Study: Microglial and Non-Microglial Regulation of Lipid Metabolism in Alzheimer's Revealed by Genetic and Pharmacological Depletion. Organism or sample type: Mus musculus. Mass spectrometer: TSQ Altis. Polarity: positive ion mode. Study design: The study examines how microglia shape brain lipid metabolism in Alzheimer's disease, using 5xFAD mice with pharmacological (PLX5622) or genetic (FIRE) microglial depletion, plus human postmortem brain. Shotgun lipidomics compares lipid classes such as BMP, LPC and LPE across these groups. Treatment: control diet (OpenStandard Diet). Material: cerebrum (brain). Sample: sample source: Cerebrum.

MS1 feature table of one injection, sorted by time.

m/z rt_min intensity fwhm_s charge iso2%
749.5 5.89 4.5e5 33 - -
927.5 5.89 2.6e5 7 - -
907.6 5.89 2.4e5 5 - -
686.7 5.91 5.9e5 3 - -
897.2 5.91 2.9e5 7 - -
930.6 5.91 2.5e5 38 - -
830.0 5.91 2.3e5 8 - -
875.2 5.91 2.3e5 11 - -
862.8 5.92 4.3e5 19 - -
920.8 5.92 3.9e5 19 1 -
656.4 5.92 3.6e5 4 - -
941.6 5.92 3.4e5 12 - -
852.4 5.92 2.8e5 6 - -
894.7 5.92 2.6e5 13 - -
986.8 5.92 2.6e5 28 - -
953.2 5.92 2.5e5 10 - -
844.4 5.93 3.3e5 5 - -
970.0 5.93 3.1e5 24 - -
960.7 5.93 2.9e5 333 - -
928.9 5.93 2.8e5 52 - -
977.7 5.93 2.7e5 12 - -
936.8 5.93 2.5e5 39 - -
975.9 5.93 2.4e5 20 - -
777.1 5.95 4.2e5 6 - -
626.5 5.95 4.1e5 4 - -
676.5 5.95 2.7e5 47 - -
909.7 5.95 2.6e5 20 - -
951.8 5.95 2.5e5 14 - -
649.5 5.96 4.1e5 14 - -
971.5 5.96 2.8e5 9 - -
934.6 5.96 2.6e5 18 - -
907.3 5.96 2.6e5 13 - -
901.3 5.96 2.6e5 7 - -
825.1 5.96 2.4e5 9 - -
886.1 5.97 4.0e5 15 - -
858.0 5.97 3.4e5 11 - -
691.2 5.97 2.7e5 6 - -
822.1 5.97 2.6e5 9 - -
965.5 5.99 3.7e5 18 - -
645.1 5.99 3.0e5 7 - -
963.3 6.00 2.4e5 19 - -
877.4 6.00 2.4e5 20 - -
898.0 6.01 3.9e5 13 - -
720.3 6.01 3.0e5 8 - -
912.3 6.01 2.9e5 14 - -
671.5 6.01 2.9e5 64 - -
995.5 6.01 2.6e5 27 - -
946.4 6.01 2.4e5 8 - -
883.2 6.01 2.4e5 16 - -
641.3 6.03 3.4e5 32 - -
687.9 6.03 3.4e5 15 - -
750.2 6.03 3.0e5 6 - -
984.4 6.03 2.5e5 10 - -
976.7 6.04 3.6e5 31 - -
719.4 6.04 3.1e5 12 - -
889.9 6.04 3.0e5 11 - -
968.2 6.04 2.7e5 14 - -
994.5 6.04 2.5e5 29 - -
933.8 6.04 2.4e5 28 - -
906.4 6.04 2.4e5 18 - -
860.2 6.04 2.3e5 18 - -
867.7 6.05 5.0e5 9 1 -
822.9 6.05 3.9e5 6 - -
864.4 6.05 2.8e5 9 - -
890.4 6.05 2.8e5 60 - -
686.7 6.05 2.6e5 10 - -
779.0 6.07 3.8e5 7 - -
979.9 6.07 3.5e5 15 1 -
855.3 6.07 3.5e5 5 - -
893.3 6.07 2.8e5 14 - -
948.4 6.07 2.8e5 10 - -
908.0 6.07 2.4e5 14 - -
643.0 6.07 2.4e5 5 - -
929.8 6.08 3.8e5 29 - -
852.6 6.08 2.9e5 22 - -
976.3 6.08 2.7e5 10 - -
992.1 6.08 2.5e5 12 - -
911.9 6.09 6.2e5 5 - -
999.2 6.09 3.1e5 14 - -
852.9 6.09 2.8e5 10 - -
957.2 6.09 2.4e5 23 - -
963.8 6.11 3.4e5 52 - -
993.6 6.12 2.4e5 21 - -
951.2 6.12 2.3e5 8 - -
941.9 6.13 3.3e5 23 - -
987.8 6.13 2.9e5 51 - -
930.5 6.13 2.8e5 17 - -
986.5 6.13 2.6e5 44 - -
623.8 6.13 2.3e5 11 - -
685.0 6.13 2.2e5 8 - -
912.8 6.15 3.7e5 40 - -
971.8 6.15 3.7e5 18 1 -
983.5 6.15 2.5e5 12 - -
966.0 6.15 2.4e5 26 - -
943.8 6.16 5.3e5 30 - -
732.6 6.16 4.5e5 46 - -
936.9 6.16 3.5e5 44 - -
658.6 6.16 3.3e5 63 - -
906.7 6.16 3.3e5 7 - -
974.9 6.16 2.5e5 35 - -
991.1 6.16 2.5e5 9 - -
652.1 6.16 2.3e5 6 - -
627.0 6.16 2.3e5 9 - -
945.4 6.17 2.5e5 19 - -
720.6 6.17 2.4e5 9 - -
620.7 6.17 2.4e5 13 - -
623.2 6.19 5.1e5 10 - -
850.9 6.19 4.3e5 5 - -
858.1 6.19 2.8e5 12 - -
875.8 6.19 2.7e5 22 - -
872.7 6.20 5.2e5 30 - -
867.9 6.20 3.0e5 9 - -
955.7 6.20 2.9e5 30 - -
699.9 6.20 2.9e5 10 - -
927.1 6.20 2.8e5 38 - -
881.6 6.20 2.7e5 57 - -
879.6 6.21 3.4e5 36 - -
998.3 6.21 2.6e5 17 - -
748.8 6.23 4.5e5 10 - -
826.0 6.23 3.1e5 8 - -
653.1 6.23 3.1e5 9 - -
627.8 6.23 2.9e5 18 - -
958.7 6.23 2.5e5 10 - -
643.5 6.24 4.4e5 51 - -
945.9 6.24 4.0e5 13 - -
669.6 6.25 3.5e5 8 - -
642.8 6.25 2.8e5 5 - -
893.3 6.25 2.8e5 16 - -
883.9 6.27 3.0e5 10 - -
917.6 6.27 3.0e5 61 - -
997.0 6.27 3.0e5 34 - -
657.9 6.27 2.6e5 7 - -
712.2 6.27 2.3e5 7 - -
713.7 6.28 6.2e5 5 - -
823.8 6.28 3.7e5 6 - -
860.7 6.28 3.5e5 39 - -
953.4 6.28 3.2e5 9 - -
960.9 6.28 2.8e5 10 - -
889.7 6.28 2.8e5 47 - -
909.9 6.28 2.6e5 22 1 -
966.3 6.28 2.5e5 20 - -
877.4 6.28 2.5e5 24 - -
672.4 6.28 2.4e5 14 - -
871.4 6.29 4.2e5 5 - -
891.5 6.29 3.8e5 18 - -
859.1 6.29 2.8e5 15 - -
924.5 6.29 2.8e5 42 - -
908.3 6.29 2.4e5 14 - -
613.5 6.31 7.3e5 6 - -
915.2 6.31 4.1e5 8 - -
894.4 6.31 2.6e5 9 - -
951.1 6.31 2.5e5 7 - -
947.2 6.31 2.4e5 20 - -
616.5 6.32 7.3e5 5 - -
727.8 6.32 3.3e5 6 - -
922.2 6.32 3.0e5 11 - -
985.3 6.32 2.3e5 16 - -
706.4 6.33 4.6e5 4 - -
876.4 6.33 3.3e5 22 - -
654.4 6.33 3.0e5 20 - -
867.2 6.33 3.0e5 10 - -
863.8 6.33 3.0e5 18 - -
971.8 6.33 3.0e5 30 - -
978.2 6.33 2.9e5 23 - -
929.7 6.33 2.8e5 22 - -
634.6 6.33 2.6e5 29 - -
904.3 6.33 2.3e5 14 - -
657.5 6.35 4.3e5 35 - -
749.8 6.35 4.0e5 7 - -
895.2 6.35 3.1e5 34 - -
975.4 6.35 2.9e5 14 - -
931.0 6.35 2.8e5 26 - -
866.1 6.35 2.6e5 9 - -
652.6 6.35 2.6e5 14 - -
976.0 6.35 2.6e5 18 - -
974.4 6.35 2.4e5 10 - -
639.1 6.35 2.2e5 11 - -
968.9 6.36 3.9e5 18 1 -
918.7 6.36 3.0e5 56 - -
655.1 6.36 2.8e5 17 - -
846.0 6.36 2.7e5 10 - -
930.0 6.36 2.4e5 9 - -
745.3 6.37 4.9e5 6 - -
884.2 6.37 2.8e5 14 - -
618.3 6.37 2.8e5 9 - -
889.3 6.37 2.7e5 27 - -
862.1 6.37 2.6e5 4 - -
825.6 6.39 3.9e5 28 - -
936.2 6.39 3.6e5 10 - -
901.4 6.39 3.3e5 21 - -
966.9 6.39 3.1e5 15 - -
674.8 6.39 3.0e5 14 - -
663.4 6.39 2.8e5 33 - -
934.3 6.39 2.8e5 14 - -
992.7 6.39 2.8e5 34 - -
920.1 6.39 2.7e5 38 - -
999.4 6.39 2.6e5 16 - -
994.0 6.39 2.6e5 33 - -
926.7 6.39 2.5e5 21 - -
913.8 6.40 8.4e5 382 - -
827.7 6.40 6.6e5 13 - -
884.7 6.40 5.8e5 6 - -
649.2 6.40 5.6e5 3 - -
878.2 6.40 2.9e5 17 - -
910.7 6.40 2.6e5 23 - -
921.1 6.40 2.5e5 13 - -
673.2 6.41 5.0e5 39 - -
609.5 6.41 3.2e5 20 - -
939.8 6.41 2.9e5 16 - -
964.1 6.41 2.6e5 10 - -
956.4 6.41 2.6e5 13 - -
703.1 6.41 2.5e5 6 - -
990.6 6.41 2.4e5 25 - -
937.8 6.41 2.4e5 14 - -
722.5 6.43 5.9e5 28 - -
865.7 6.43 4.5e5 62 - -
941.0 6.43 3.6e5 7 - -
676.5 6.43 3.2e5 25 - -
942.7 6.43 3.2e5 22 - -
640.4 6.43 3.1e5 25 - -
958.1 6.43 2.3e5 6 - -
635.9 6.43 2.2e5 18 - -
948.3 6.44 3.2e5 5 - -
885.4 6.44 3.0e5 13 - -
975.0 6.44 2.9e5 14 - -
612.9 6.44 2.8e5 4 - -
721.0 6.44 2.6e5 6 - -
636.9 6.45 2.8e5 10 - -
699.2 6.45 2.8e5 8 - -
937.4 6.45 2.8e5 24 - -
964.5 6.45 2.5e5 11 - -
927.3 6.45 2.4e5 14 - -
685.8 6.47 3.5e5 9 - -
979.9 6.47 3.0e5 16 - -
824.3 6.47 2.8e5 6 - -
624.7 6.47 2.8e5 6 - -
967.6 6.47 2.7e5 10 - -
618.6 6.47 2.7e5 30 - -
979.1 6.47 2.5e5 18 - -
674.4 6.48 6.0e5 46 - -
656.4 6.48 4.7e5 8 - -
859.7 6.48 3.6e5 61 - -
715.0 6.48 3.1e5 6 - -
878.7 6.48 3.0e5 22 - -
705.8 6.48 3.0e5 9 - -
945.6 6.48 2.7e5 22 - -
634.9 6.48 2.5e5 6 - -
634.1 6.48 2.4e5 14 - -
711.9 6.48 2.3e5 8 - -
938.8 6.49 3.9e5 18 - -
883.1 6.49 2.7e5 21 - -
864.9 6.51 3.4e5 14 - -
985.6 6.51 2.9e5 10 - -
672.7 6.52 3.8e5 30 - -
909.9 6.52 3.1e5 13 - -
864.2 6.52 3.0e5 5 - -
949.5 6.52 3.0e5 22 1 -
912.1 6.52 2.8e5 6 - -
618.4 6.52 2.8e5 10 - -
899.3 6.53 4.4e5 13 - -
995.7 6.53 3.3e5 12 1 -
939.3 6.53 2.9e5 16 - -
946.1 6.53 2.7e5 18 - -
953.0 6.53 2.6e5 14 - -
875.8 6.55 4.0e5 6 - -
934.7 6.55 3.7e5 15 - -
825.2 6.55 3.4e5 14 - -
957.3 6.55 2.6e5 13 - -
957.7 6.55 2.4e5 25 - -
716.0 6.56 4.7e5 6 - -
677.5 6.56 3.9e5 10 - -
861.9 6.56 3.8e5 6 - -
930.2 6.56 2.7e5 7 - -
667.3 6.56 2.5e5 25 - -
921.1 6.56 2.3e5 7 - -
641.5 6.57 3.8e5 7 - -
982.7 6.57 2.7e5 23 - -
959.5 6.57 2.5e5 28 - -
945.2 6.59 5.2e5 4 - -
881.5 6.59 4.9e5 11 - -
873.7 6.59 3.1e5 61 - -
823.9 6.60 6.1e5 11 - -
613.4 6.60 5.4e5 30 - -
831.3 6.60 3.4e5 5 - -
979.5 6.60 2.6e5 12 - -
935.7 6.61 3.5e5 86 - -
927.7 6.61 3.1e5 38 - -
911.3 6.61 3.1e5 18 - -
876.8 6.61 2.8e5 34 - -
859.1 6.61 2.8e5 10 - -
938.6 6.61 2.5e5 23 - -
702.9 6.61 2.3e5 8 - -
710.9 6.63 4.1e5 8 - -
714.9 6.63 3.9e5 9 - -
956.8 6.63 3.8e5 33 - -
643.3 6.63 3.4e5 32 - -
677.1 6.63 3.0e5 9 - -
950.0 6.63 2.8e5 35 - -
728.2 6.63 2.8e5 14 - -
907.1 6.63 2.6e5 15 - -
931.2 6.63 2.5e5 11 - -
624.8 6.63 2.3e5 6 - -
731.0 6.64 4.6e5 7 - -
879.0 6.64 2.8e5 3 - -
973.4 6.64 2.7e5 18 - -
980.4 6.64 2.7e5 18 - -
924.9 6.64 2.5e5 28 - -
666.1 6.64 2.4e5 26 - -
899.7 6.65 7.0e5 27 - -
943.6 6.65 3.5e5 22 - -
936.1 6.65 2.5e5 6 - -
988.2 6.65 2.2e5 11 - -
745.9 6.67 4.4e5 7 - -
727.6 6.67 3.4e5 14 - -
981.2 6.67 3.2e5 14 1 -
916.9 6.67 3.0e5 19 - -
647.1 6.67 2.9e5 13 - -
718.3 6.67 2.8e5 9 - -
750.3 6.68 4.1e5 18 - -
613.2 6.68 3.8e5 16 - -
917.8 6.68 3.3e5 26 - -
703.3 6.68 2.8e5 8 - -
952.1 6.68 2.6e5 8 - -
852.7 6.69 4.3e5 36 - -
826.4 6.69 3.5e5 12 - -
627.0 6.69 3.4e5 16 - -
925.9 6.69 2.8e5 14 - -
690.2 6.69 2.7e5 6 - -
623.0 6.71 3.6e5 17 - -
941.0 6.71 3.5e5 13 - -
652.7 6.71 3.1e5 12 - -
860.3 6.71 2.9e5 10 - -
926.7 6.71 2.7e5 10 - -
985.7 6.71 2.3e5 5 - -
777.4 6.72 4.3e5 5 - -
996.5 6.72 3.7e5 6 1 -
967.6 6.72 3.4e5 4 - -
662.6 6.72 3.3e5 10 - -
930.7 6.72 3.0e5 27 - -
894.3 6.72 2.8e5 15 - -
725.9 6.72 2.7e5 5 - -
989.0 6.72 2.4e5 18 - -
639.0 6.73 2.9e5 19 - -
712.1 6.73 2.9e5 14 - -
905.3 6.73 2.8e5 37 - -
963.5 6.73 2.6e5 14 - -
649.9 6.73 2.3e5 14 - -
906.0 6.75 3.3e5 8 - -
619.4 6.75 3.1e5 22 - -
929.3 6.75 2.8e5 7 - -
917.5 6.75 2.8e5 8 - -
748.1 6.76 4.5e5 5 - -
987.0 6.76 2.5e5 9 - -
641.3 6.77 3.5e5 33 - -
881.8 6.77 3.1e5 17 - -
831.3 6.77 2.9e5 9 - -
616.8 6.77 2.4e5 6 - -
722.8 6.79 3.5e5 10 - -
889.5 6.79 2.8e5 11 - -
650.5 6.79 2.7e5 31 - -
629.9 6.80 4.2e5 10 - -
704.5 6.80 3.7e5 50 - -
975.6 6.80 2.6e5 18 - -
990.8 6.80 2.6e5 12 - -
953.4 6.80 2.5e5 16 - -
911.1 6.80 2.5e5 3 - -
988.6 6.81 5.0e5 6 - -
623.5 6.81 3.7e5 16 - -
609.4 6.81 3.6e5 24 - -
853.3 6.81 3.4e5 10 - -
713.8 6.81 2.9e5 8 - -
986.0 6.81 2.8e5 24 - -
878.1 6.81 2.8e5 17 - -
971.5 6.81 2.7e5 10 - -
650.9 6.81 2.6e5 6 - -
636.1 6.81 2.4e5 14 - -
864.7 6.83 3.5e5 12 - -
897.0 6.83 2.8e5 10 - -
858.6 6.84 4.7e5 24 - -
716.3 6.84 4.5e5 6 1 -
946.4 6.84 2.7e5 15 - -
991.3 6.84 2.7e5 7 - -
891.0 6.84 2.4e5 14 - -
884.1 6.85 4.5e5 7 - -
719.4 6.85 4.4e5 17 - -
705.0 6.85 3.2e5 7 - -
939.4 6.85 2.8e5 6 - -
972.3 6.85 2.5e5 8 - -
704.3 6.87 3.3e5 5 - -
981.7 6.87 2.9e5 7 - -
810.4 6.88 5.4e5 7 - -
998.3 6.88 2.6e5 9 1 -
899.2 6.89 2.4e5 5 - -
903.4 6.91 3.0e5 10 - -
881.1 6.91 2.9e5 10 - -
650.1 6.91 2.4e5 5 - -
668.5 6.93 3.1e5 6 - -
650.9 6.93 2.7e5 4 - -
657.8 6.95 3.9e5 9 - -
677.5 6.95 3.1e5 23 - -
